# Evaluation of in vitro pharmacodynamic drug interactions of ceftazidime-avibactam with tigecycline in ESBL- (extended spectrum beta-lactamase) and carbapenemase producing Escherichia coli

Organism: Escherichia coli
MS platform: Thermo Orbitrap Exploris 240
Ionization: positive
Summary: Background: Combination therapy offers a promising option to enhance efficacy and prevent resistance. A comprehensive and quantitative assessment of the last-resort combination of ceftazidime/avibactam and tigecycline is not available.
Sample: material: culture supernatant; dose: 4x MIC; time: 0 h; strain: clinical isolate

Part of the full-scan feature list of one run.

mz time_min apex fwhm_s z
263.160 4.87 1.2e6 13 -
611.358 4.89 1.2e6 16 -
648.311 4.89 8.8e5 10 -
352.163 4.89 8.0e5 17 -
263.164 4.89 7.6e5 9 -
477.282 4.89 7.4e5 6 -
462.234 4.89 6.3e5 8 -
550.323 4.90 7.1e6 14 1
197.128 4.90 1.8e6 12 -
105.070 4.90 1.7e6 19 -
214.086 4.90 1.4e6 9 -
504.274 4.90 1.0e6 18 -
269.089 4.90 7.3e5 14 -
132.098 4.92 6.0e6 5 -
326.147 4.92 3.1e6 10 -
408.213 4.92 2.7e6 16 1
132.080 4.92 2.0e6 8 -
372.176 4.92 1.9e6 21 -
154.086 4.92 9.2e5 92 -
489.255 4.92 8.2e5 9 -
194.117 4.92 6.9e5 16 -
632.337 4.92 6.4e5 8 -
234.149 4.93 7.0e6 24 1
288.192 4.93 6.6e6 15 1
86.086 4.93 1.0e6 7 -
87.093 4.95 1.2e6 19 -
143.118 4.95 1.1e6 7 -
373.256 4.95 8.5e5 8 -
186.112 4.95 7.5e5 15 -
64.045 4.95 7.2e5 6 -
257.174 4.96 5.1e6 8 -
291.134 4.96 1.8e6 10 1
626.398 4.96 1.7e6 6 1
310.174 4.96 1.7e6 10 -
515.355 4.96 8.1e5 11 -
371.265 4.96 7.4e5 15 -
388.198 4.96 6.7e5 7 -
503.271 4.98 3.9e6 15 -
132.122 4.98 2.7e6 6 -
171.113 4.98 1.7e6 9 -
228.416 4.98 1.2e6 14 -
557.296 4.98 1.0e6 7 -
642.348 4.98 7.9e5 10 -
554.317 4.98 7.1e5 13 -
492.212 4.99 2.1e6 9 1
133.099 5.01 3.8e6 14 -
380.218 5.01 3.6e6 10 1
334.176 5.01 2.8e6 18 -
254.151 5.01 2.7e6 8 -
336.192 5.01 2.5e6 9 1
409.184 5.01 2.1e6 18 1
591.281 5.01 1.6e6 8 -
254.149 5.01 9.5e5 13 -
330.202 5.01 9.0e5 18 -
563.355 5.01 8.6e5 7 1
200.164 5.02 5.8e6 16 1
195.113 5.02 3.0e6 13 -
254.168 5.02 2.2e6 7 -
374.147 5.02 1.3e6 9 -
440.214 5.02 1.3e6 14 -
393.211 5.02 1.2e6 16 -
367.105 5.02 6.7e5 6 -
132.082 5.04 2.2e6 7 -
598.323 5.04 1.7e6 11 1
160.108 5.04 1.4e6 10 -
293.161 5.04 7.6e5 19 -
565.342 5.04 6.4e5 5 -
255.158 5.06 5.8e6 12 1
158.117 5.06 4.6e6 38 -
633.360 5.06 4.0e6 9 1
624.382 5.06 3.2e6 9 1
580.334 5.06 2.6e6 34 1
132.122 5.06 2.4e6 8 -
599.376 5.06 1.3e6 13 -
230.186 5.06 8.1e5 7 -
63.541 5.06 8.0e5 9 -
725.339 5.06 7.1e5 8 1
592.284 5.06 6.6e5 8 -
132.099 5.07 5.6e6 6 -
582.295 5.09 1.5e6 10 -
598.392 5.09 7.5e5 12 -
254.217 5.09 6.6e5 9 -
673.391 5.09 6.4e5 8 -
281.099 5.10 1.2e6 10 -
257.186 5.10 9.7e5 21 -
664.414 5.10 6.5e5 9 -
371.240 5.12 2.3e6 12 1
302.207 5.13 2.2e6 11 -
390.169 5.13 1.9e6 12 1
299.233 5.13 1.5e6 42 1
322.176 5.13 9.2e5 10 1
132.065 5.15 1.9e6 102 -
397.256 5.15 1.2e6 11 1
90.055 5.16 5.6e6 40 -
74.060 5.16 2.2e6 13 -
428.250 5.16 1.6e6 12 1
84.081 5.16 9.2e5 21 -
70.065 5.18 4.1e6 13 -
458.228 5.18 1.0e6 10 1
277.085 5.18 9.3e5 19 -
117.102 5.18 9.0e5 10 -
321.156 5.18 7.8e5 19 -
243.116 5.18 6.9e5 23 -
240.145 5.19 3.0e6 8 1
120.065 5.19 2.0e6 51 -
440.250 5.19 1.8e6 15 -
646.391 5.19 1.7e6 8 1
265.112 5.19 1.6e6 12 -
259.144 5.21 2.2e6 9 -
90.055 5.22 5.3e6 20 -
635.376 5.22 1.8e6 8 1
649.391 5.22 1.2e6 8 1
579.299 5.22 1.0e6 7 1
625.337 5.22 9.9e5 11 1
398.169 5.22 7.4e5 12 -
595.326 5.24 6.7e6 6 1
686.422 5.24 2.7e6 8 1
593.365 5.26 4.5e6 9 1
358.119 5.26 3.4e6 9 1
245.132 5.26 2.1e6 8 1
342.146 5.26 2.0e6 8 -
548.311 5.26 1.4e6 10 1
277.168 5.26 1.3e6 8 1
639.320 5.26 8.8e5 7 -
128.070 5.26 6.3e5 30 -
217.137 5.27 2.6e6 10 1
181.097 5.27 1.0e6 17 -
708.428 5.27 7.6e5 19 -
481.265 5.29 4.4e6 8 1
547.327 5.29 2.2e6 10 1
525.303 5.29 2.1e6 19 1
84.081 5.29 1.6e6 10 -
534.295 5.29 1.6e6 9 1
637.358 5.29 1.4e6 8 1
433.242 5.29 9.4e5 18 -
545.311 5.29 7.4e5 10 -
588.359 5.29 6.6e5 19 -
587.376 5.29 6.2e5 18 -
449.216 5.30 1.9e6 20 -
217.160 5.30 1.3e6 7 -
366.202 5.30 1.2e6 24 -
256.097 5.30 1.1e6 10 1
497.271 5.30 7.6e5 19 -
215.145 5.30 6.5e5 8 -
382.245 5.32 3.4e6 21 1
144.102 5.32 2.1e6 16 -
213.123 5.33 3.5e6 18 1
227.139 5.33 1.8e6 26 1
171.149 5.33 1.2e6 9 -
412.184 5.33 7.2e5 17 -
69.070 5.35 4.2e6 9 -
218.151 5.35 1.3e6 9 -
625.391 5.35 9.3e5 16 -
132.121 5.35 7.8e5 8 -
159.113 5.36 5.0e6 6 -
424.208 5.36 1.7e6 8 1
293.113 5.36 1.4e6 8 -
610.308 5.36 1.1e6 7 -
356.218 5.36 8.8e5 11 -
601.391 5.38 1.2e6 10 1
217.147 5.38 1.0e6 12 -
199.144 5.38 6.7e5 10 -
228.163 5.39 1.3e6 6 -
72.079 5.39 1.2e6 13 -
664.402 5.39 6.6e5 19 -
580.334 5.39 6.3e5 11 -
638.423 5.41 2.9e6 11 1
229.168 5.41 1.6e6 8 1
133.108 5.41 7.3e5 12 -
211.144 5.42 6.1e6 11 1
546.349 5.42 4.2e6 13 1
70.065 5.42 3.9e6 12 -
178.086 5.42 3.3e6 15 1
313.195 5.42 3.0e6 14 1
115.086 5.42 2.6e6 13 -
577.337 5.42 1.3e6 8 -
257.161 5.42 1.2e6 7 -
618.324 5.42 9.3e5 10 1
539.355 5.42 6.3e5 7 -
286.212 5.42 6.2e5 16 -
182.092 5.44 1.8e6 10 -
300.192 5.44 1.4e6 14 -
87.093 5.44 8.5e5 16 -
86.099 5.44 8.4e5 11 -
138.115 5.44 8.0e5 10 -
69.070 5.46 7.1e6 7 1
657.378 5.46 6.1e6 7 1
173.128 5.46 3.3e6 13 1
673.352 5.46 3.2e6 7 1
629.386 5.46 2.4e6 8 1
319.199 5.46 1.3e6 8 -
667.368 5.46 1.3e6 8 1
691.423 5.46 1.2e6 12 1
437.237 5.46 1.1e6 12 -
366.213 5.46 9.2e5 7 -
479.297 5.47 7.3e6 15 1
164.070 5.47 6.5e6 12 1
92.110 5.47 4.5e6 16 -
209.103 5.47 3.9e6 10 -
453.211 5.47 2.6e6 9 1
